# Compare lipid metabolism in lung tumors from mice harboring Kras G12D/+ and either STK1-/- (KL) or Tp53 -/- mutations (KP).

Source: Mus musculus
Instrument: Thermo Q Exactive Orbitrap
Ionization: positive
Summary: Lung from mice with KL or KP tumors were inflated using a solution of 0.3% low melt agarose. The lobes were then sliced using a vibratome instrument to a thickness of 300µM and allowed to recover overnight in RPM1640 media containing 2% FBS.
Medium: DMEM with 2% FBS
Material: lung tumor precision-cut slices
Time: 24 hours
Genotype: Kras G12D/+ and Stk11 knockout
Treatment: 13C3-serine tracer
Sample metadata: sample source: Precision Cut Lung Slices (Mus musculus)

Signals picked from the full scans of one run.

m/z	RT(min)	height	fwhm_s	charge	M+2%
984.896	17.50	3.7e6	62	-	-
868.775	17.50	7.2e5	15	-	-
875.711	17.52	1.1e6	29	-	-
971.739	17.52	8.1e5	11	-	-
956.769	17.52	6.7e5	22	1	-
951.813	17.53	6.1e6	21	-	-
863.790	17.53	3.5e6	21	-	-
872.765	17.53	2.5e6	17	-	-
991.827	17.53	6.7e5	15	-	-
1012.929	17.53	6.4e5	26	-	-
782.723	17.54	1.0e6	18	-	-
863.824	17.54	8.1e5	27	-	-
864.766	17.54	7.5e5	12	1	-
932.863	17.54	6.6e5	20	-	-
862.786	17.57	6.0e6	20	-	-
824.771	17.58	5.8e5	21	-	-
867.742	17.59	5.9e5	18	-	-
864.793	17.60	1.1e6	21	1	-
903.812	17.60	8.9e5	15	-	-
840.767	17.60	8.4e5	8	1	32
774.712	17.61	2.4e6	17	1	20
906.792	17.61	2.0e6	17	1	-
928.736	17.61	1.5e6	16	1	-
839.749	17.61	1.2e6	16	1	-
925.728	17.61	1.2e6	16	-	-
882.754	17.61	8.2e5	20	-	-
903.742	17.62	1.7e6	25	1	-
675.678	17.62	6.7e5	14	1	-
952.819	17.63	1.2e6	23	1	-
886.822	17.64	1.4e6	16	1	28
859.787	17.64	8.7e5	14	-	-
885.764	17.64	7.4e5	13	-	-
1001.836	17.64	6.3e5	14	1	-
908.799	17.64	6.5e5	15	1	-
585.524	17.64	6.4e5	14	-	-
752.728	17.65	1.6e6	18	-	-
829.769	17.65	8.9e5	10	1	103
833.783	17.65	8.5e5	13	1	75
926.730	17.65	7.0e5	18	-	-
820.739	17.66	7.2e6	12	1	-
1202.335	17.66	3.6e6	9	1	-
935.746	17.66	3.1e6	14	1	-
974.792	17.66	6.3e5	10	1	-
905.758	17.67	1.6e6	18	-	-
812.676	17.67	1.4e6	10	-	-
855.778	17.67	7.3e5	9	-	-
851.763	17.68	9.8e5	10	1	81
753.731	17.68	9.2e5	18	-	-
951.720	17.68	7.1e5	16	1	-
827.762	17.68	6.5e5	12	-	-
844.739	17.69	7.1e6	11	1	25
849.695	17.69	8.5e5	12	-	-
898.769	17.70	4.7e6	10	1	-
861.731	17.70	1.9e6	17	1	-
902.721	17.70	1.3e6	14	-	-
976.736	17.70	1.2e6	11	1	25
973.726	17.70	9.2e5	12	1	38
937.753	17.70	8.3e5	12	-	-
673.589	17.71	5.8e6	13	1	-
899.711	17.71	1.5e6	13	1	17
906.760	17.71	1.1e6	17	1	-
853.708	17.71	7.8e5	10	1	27
825.695	17.71	7.3e5	11	-	-
828.705	17.72	8.6e5	13	1	-
903.723	17.72	6.3e5	10	1	-
675.596	17.73	6.4e5	14	-	-
852.705	17.74	1.3e6	11	-	-
916.810	17.74	6.9e5	17	1	-
853.727	17.77	7.3e5	4	1	-
689.564	17.81	8.2e5	13	-	-
732.555	17.88	3.7e6	4	1	-
813.686	17.88	3.1e6	3	1	-
760.586	17.88	3.0e6	4	1	-
758.571	17.88	2.7e6	4	1	-
706.539	17.88	2.6e6	3	1	9
815.701	17.88	2.3e6	4	1	16
782.571	17.88	2.3e6	4	1	11
811.670	17.88	1.2e6	3	-	-
810.602	17.88	1.1e6	4	1	10
806.571	17.88	1.1e6	4	1	23
786.602	17.88	9.6e5	3	1	-
718.576	17.88	9.2e5	3	1	-
703.576	17.88	9.2e5	3	1	-
756.553	17.88	8.2e5	5	1	-
575.504	17.88	6.5e5	9	1	-
704.524	17.88	6.4e5	3	1	-
720.592	17.88	6.3e5	4	1	11
678.508	17.88	6.1e5	2	1	-
762.603	17.88	5.9e5	3	1	14
812.545	17.99	5.5e6	16	1	-
790.561	17.99	4.7e6	17	-	-
836.545	17.99	3.6e6	16	1	-
815.556	17.99	1.9e6	15	1	-
834.528	17.99	1.1e6	18	1	-
840.576	17.99	9.5e5	15	1	20
793.571	17.99	8.4e5	16	1	12
810.529	17.99	7.2e5	15	1	-
858.527	17.99	7.0e5	16	1	-
784.514	17.99	6.4e5	16	1	18
788.546	17.99	2.0e6	16	1	-
840.560	18.00	6.0e5	16	-	-
791.563	18.02	2.5e6	16	1	-
814.556	18.02	1.0e6	14	-	-
762.530	18.03	9.6e5	16	1	-
839.557	18.04	2.1e6	15	-	-
